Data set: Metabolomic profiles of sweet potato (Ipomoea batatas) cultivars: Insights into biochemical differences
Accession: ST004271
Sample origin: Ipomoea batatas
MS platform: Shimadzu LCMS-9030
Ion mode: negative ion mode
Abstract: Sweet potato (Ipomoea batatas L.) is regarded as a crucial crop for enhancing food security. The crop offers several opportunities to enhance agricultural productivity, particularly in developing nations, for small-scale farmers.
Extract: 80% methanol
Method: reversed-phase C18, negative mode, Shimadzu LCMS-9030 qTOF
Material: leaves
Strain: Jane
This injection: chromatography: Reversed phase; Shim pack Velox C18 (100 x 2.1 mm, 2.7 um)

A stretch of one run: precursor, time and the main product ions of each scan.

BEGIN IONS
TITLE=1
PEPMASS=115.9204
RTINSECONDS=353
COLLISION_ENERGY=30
100.250 100
END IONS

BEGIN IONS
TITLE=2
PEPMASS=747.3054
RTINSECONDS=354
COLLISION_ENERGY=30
179.034 47
381.084 27
585.274 100
747.295 57
END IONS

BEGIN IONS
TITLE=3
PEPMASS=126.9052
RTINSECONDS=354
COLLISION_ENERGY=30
126.907 100
END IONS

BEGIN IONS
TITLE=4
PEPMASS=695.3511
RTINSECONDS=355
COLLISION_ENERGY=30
251.201 47
397.138 100
660.297 9
END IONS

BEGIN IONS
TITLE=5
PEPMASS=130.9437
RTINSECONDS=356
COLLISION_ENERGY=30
100.932 100
END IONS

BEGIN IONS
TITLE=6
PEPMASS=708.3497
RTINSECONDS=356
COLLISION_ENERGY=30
225.358 23
263.202 66
397.132 97
398.138 100
END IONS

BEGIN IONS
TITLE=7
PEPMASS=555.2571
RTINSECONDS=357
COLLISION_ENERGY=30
173.045 100
381.207 79
END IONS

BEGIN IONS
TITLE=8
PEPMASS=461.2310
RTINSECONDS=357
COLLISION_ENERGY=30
293.213 100
END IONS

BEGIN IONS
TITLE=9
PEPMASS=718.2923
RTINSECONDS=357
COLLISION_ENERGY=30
215.059 37
351.073 28
352.079 45
382.212 60
556.268 100
END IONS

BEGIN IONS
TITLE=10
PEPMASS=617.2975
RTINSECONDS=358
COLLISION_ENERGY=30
173.045 100
191.056 76
END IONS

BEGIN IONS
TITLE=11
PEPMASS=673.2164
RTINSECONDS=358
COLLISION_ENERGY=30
569.163 30
673.217 100
END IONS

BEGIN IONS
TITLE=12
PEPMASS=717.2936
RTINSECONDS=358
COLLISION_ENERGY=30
173.045 28
179.035 31
335.078 24
351.074 48
381.207 47
555.259 100
END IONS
